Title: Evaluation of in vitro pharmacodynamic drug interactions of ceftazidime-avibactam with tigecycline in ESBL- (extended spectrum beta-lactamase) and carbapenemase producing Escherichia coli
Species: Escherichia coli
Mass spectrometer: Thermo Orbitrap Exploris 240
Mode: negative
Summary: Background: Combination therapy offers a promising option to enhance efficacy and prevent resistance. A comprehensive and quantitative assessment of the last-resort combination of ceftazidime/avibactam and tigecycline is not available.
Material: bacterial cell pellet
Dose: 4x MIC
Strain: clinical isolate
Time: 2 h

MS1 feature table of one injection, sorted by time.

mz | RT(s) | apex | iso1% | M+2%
356.1721 | 191 | 3.8e5 | - | -
196.8531 | 191 | 1.2e5 | - | -
162.9401 | 191 | 9.3e4 | - | -
171.8855 | 191 | 7.1e4 | - | -
304.1152 | 191 | 6.4e4 | - | -
156.9910 | 192 | 3.2e5 | - | -
174.0596 | 193 | 8.6e4 | - | -
109.0408 | 195 | 1.9e5 | - | -
179.0383 | 195 | 1.1e5 | - | -
107.0445 | 195 | 9.8e4 | - | -
132.0569 | 195 | 9.8e4 | - | -
145.0521 | 195 | 9.7e4 | - | -
107.0364 | 195 | 9.1e4 | - | -
124.0518 | 195 | 8.7e4 | - | -
182.9217 | 195 | 6.9e4 | - | -
120.0569 | 195 | 6.2e4 | - | -
155.0019 | 196 | 4.4e5 | - | -
129.0559 | 196 | 2.4e5 | 7 | -
169.8338 | 197 | 4.2e5 | - | -
156.9910 | 197 | 3.0e5 | - | -
136.8633 | 197 | 1.8e5 | - | -
171.8320 | 197 | 1.6e5 | - | -
155.0019 | 198 | 4.6e5 | - | -
167.8370 | 198 | 4.4e5 | - | -
61.0181 | 199 | 2.0e6 | - | -
167.8369 | 199 | 4.7e5 | - | -
136.8634 | 200 | 1.7e5 | - | -
85.0296 | 200 | 1.7e5 | - | -
156.9910 | 201 | 3.2e5 | - | -
131.0351 | 201 | 1.5e5 | - | -
73.0296 | 202 | 9.6e5 | - | -
99.0089 | 202 | 2.7e5 | - | -
146.9661 | 203 | 8.5e5 | - | -
232.9248 | 204 | 9.2e4 | - | -
151.0263 | 204 | 9.0e4 | - | -
162.0423 | 206 | 1.0e5 | - | -
169.8337 | 206 | 3.3e5 | - | -
136.8633 | 206 | 1.7e5 | - | -
85.0295 | 207 | 1.6e5 | - | -
172.9581 | 207 | 1.3e5 | - | -
275.1039 | 207 | 7.4e4 | - | -
73.0295 | 208 | 1.0e6 | - | -
61.0181 | 208 | 2.1e6 | - | -
196.9945 | 208 | 6.3e4 | - | -
119.9471 | 209 | 6.7e4 | - | -
208.9348 | 210 | 1.2e5 | - | -
73.0295 | 211 | 1.0e6 | - | -
106.0412 | 211 | 6.0e5 | 6 | -
155.0019 | 211 | 4.9e5 | - | -
156.9910 | 211 | 3.4e5 | - | -
167.8369 | 211 | 3.2e5 | - | -
61.0181 | 213 | 2.1e6 | - | -
116.9287 | 213 | 2.0e5 | - | -
65.0146 | 215 | 3.0e5 | - | -
73.0295 | 215 | 1.1e6 | - | -
155.0019 | 215 | 4.6e5 | - | -
85.0296 | 216 | 1.5e5 | - | -
171.8320 | 216 | 6.9e4 | - | -
106.0412 | 218 | 8.5e5 | - | -
155.0019 | 218 | 4.9e5 | - | -
136.8634 | 218 | 1.6e5 | - | -
65.0146 | 219 | 3.1e5 | - | -
109.0408 | 220 | 1.6e5 | - | -
107.0364 | 220 | 1.0e5 | - | -
132.0568 | 220 | 8.7e4 | - | -
145.0522 | 220 | 8.6e4 | - | -
124.0518 | 220 | 7.8e4 | - | -
107.0445 | 220 | 7.8e4 | - | -
130.0412 | 220 | 6.9e4 | - | -
157.0521 | 220 | 6.4e4 | - | -
151.0219 | 221 | 9.9e4 | - | -
158.9393 | 221 | 9.3e4 | - | -
151.0006 | 221 | 6.8e4 | - | -
155.0019 | 222 | 4.6e5 | - | -
61.0181 | 223 | 2.2e6 | - | -
214.0220 | 223 | 4.8e5 | - | -
151.0221 | 223 | 1.2e5 | - | -
73.0296 | 223 | 1.2e6 | - | -
151.0522 | 224 | 7.9e4 | - | -
241.1196 | 225 | 8.9e5 | 11 | -
179.0352 | 225 | 2.1e5 | 12 | -
106.0412 | 225 | 6.9e5 | - | -
250.9515 | 225 | 1.9e5 | - | -
304.1152 | 226 | 1.1e5 | - | -
248.9247 | 228 | 1.5e5 | - | -
250.9226 | 228 | 9.1e4 | - | -
364.9819 | 228 | 8.4e4 | 19 | -
152.0233 | 228 | 2.4e5 | 8 | -
233.0294 | 228 | 7.0e4 | - | -
325.0418 | 229 | 7.4e5 | 9 | -
108.0205 | 229 | 2.6e5 | - | -
341.0159 | 230 | 2.5e5 | - | -
303.0597 | 230 | 9.8e4 | - | -
151.0295 | 230 | 1.3e5 | - | -
208.9849 | 230 | 8.3e4 | - | -
182.0322 | 230 | 6.8e4 | - | -
151.0522 | 231 | 8.8e4 | - | -
61.0183 | 231 | 2.0e6 | - | -
236.0039 | 232 | 3.0e5 | 7 | -
196.0114 | 232 | 9.3e4 | - | -
73.0295 | 233 | 1.2e6 | - | -
155.0019 | 235 | 4.8e5 | - | -
65.0146 | 235 | 3.3e5 | - | -
109.0409 | 235 | 1.8e5 | - | -
134.8948 | 235 | 1.7e5 | - | -
171.0678 | 235 | 1.1e5 | - | -
132.0569 | 235 | 1.0e5 | - | -
107.0364 | 235 | 1.0e5 | - | -
186.1137 | 235 | 8.5e4 | 15 | -
186.0786 | 235 | 8.1e4 | - | -
145.0522 | 235 | 6.9e4 | - | -
120.0569 | 235 | 6.9e4 | - | -
157.0522 | 235 | 6.7e4 | - | -
159.0676 | 235 | 6.5e4 | - | -
130.0412 | 235 | 6.3e4 | - | -
348.1603 | 235 | 6.3e4 | - | -
73.0295 | 236 | 1.1e6 | - | -
87.0452 | 236 | 7.7e4 | - | -
60.0197 | 236 | 7.4e4 | - | -
61.0181 | 237 | 2.2e6 | - | -
61.0182 | 238 | 2.0e6 | - | -
146.9661 | 238 | 4.7e5 | - | -
136.8633 | 239 | 1.3e5 | - | -
117.0559 | 240 | 7.1e4 | - | -
316.1880 | 241 | 7.5e4 | 19 | -
329.1528 | 243 | 9.5e4 | 22 | -
61.0181 | 244 | 2.1e6 | - | -
146.9661 | 244 | 6.9e5 | - | -
106.0412 | 245 | 5.9e5 | - | -
208.9348 | 245 | 9.4e4 | - | -
194.9060 | 246 | 2.4e5 | - | -
136.8633 | 246 | 1.3e5 | - | -
227.1039 | 246 | 7.2e4 | - | -
90.0189 | 247 | 6.4e4 | - | -
73.0296 | 248 | 1.0e6 | - | -
87.0088 | 248 | 4.5e5 | - | -
85.0296 | 248 | 1.5e5 | - | -
146.9661 | 249 | 7.3e5 | - | -
136.8633 | 249 | 1.2e5 | - | -
106.0411 | 250 | 7.6e5 | - | -
83.0251 | 250 | 3.9e5 | - | -
109.0408 | 250 | 1.0e5 | - | -
155.0019 | 252 | 4.6e5 | - | -
283.0686 | 252 | 1.5e5 | 13 | -
61.0181 | 253 | 2.1e6 | - | -
65.0146 | 253 | 3.6e5 | - | -
136.8634 | 257 | 1.4e5 | - | -
304.9792 | 257 | 7.5e4 | - | -
61.0181 | 258 | 2.1e6 | - | -
85.0296 | 258 | 1.5e5 | - | -
179.0383 | 259 | 1.2e5 | 10 | -
106.0412 | 260 | 7.9e5 | - | -
155.0019 | 261 | 4.3e5 | - | -
267.0736 | 262 | 1.3e6 | 9 | -
137.1047 | 263 | 1.2e6 | - | -
61.0206 | 263 | 6.2e4 | - | -
136.8633 | 264 | 1.6e5 | - | -
61.0181 | 266 | 2.2e6 | - | -
141.0171 | 266 | 1.3e6 | - | -
169.0887 | 267 | 1.3e5 | - | -
61.0182 | 268 | 2.0e6 | - | -
136.8633 | 268 | 1.7e5 | - | -
146.9661 | 268 | 8.1e5 | - | -
156.9911 | 270 | 3.5e5 | - | -
155.8743 | 270 | 6.2e4 | - | -
137.1047 | 271 | 1.5e6 | - | -
136.8634 | 271 | 1.5e5 | - | -
241.1196 | 272 | 1.0e5 | - | -
130.0875 | 273 | 3.8e5 | - | -
261.1246 | 273 | 2.4e5 | - | -
137.1046 | 275 | 1.7e6 | - | -
141.0171 | 276 | 1.4e6 | - | -
259.0759 | 276 | 8.5e4 | - | -
65.0146 | 277 | 4.3e5 | - | -
106.0412 | 278 | 4.5e5 | - | -
61.0181 | 278 | 2.1e6 | - | -
137.1046 | 280 | 1.9e6 | - | -
136.8633 | 280 | 1.9e5 | - | -
73.0295 | 281 | 6.7e5 | - | -
182.9217 | 282 | 8.7e4 | - | -
180.9237 | 282 | 1.7e5 | - | -
73.0296 | 285 | 8.1e5 | - | -
170.0940 | 285 | 9.0e4 | - | -
141.0171 | 285 | 1.5e6 | - | -
106.0412 | 285 | 3.0e5 | - | -
136.8633 | 285 | 2.2e5 | - | -
146.9661 | 286 | 1.4e6 | - | -
164.0719 | 286 | 5.5e5 | - | -
61.0206 | 286 | 7.2e4 | - | -
115.0402 | 287 | 2.0e5 | - | -
73.0296 | 288 | 9.0e5 | - | -
179.0383 | 288 | 9.7e4 | - | -
130.0875 | 288 | 5.2e5 | - | -
170.0949 | 288 | 1.8e5 | - | -
170.0860 | 290 | 9.5e4 | - | -
141.0171 | 290 | 1.5e6 | - | -
132.8680 | 290 | 8.4e5 | - | -
125.9005 | 291 | 8.0e4 | - | -
61.0181 | 292 | 2.3e6 | - | -
150.0423 | 292 | 2.2e5 | 8 | -
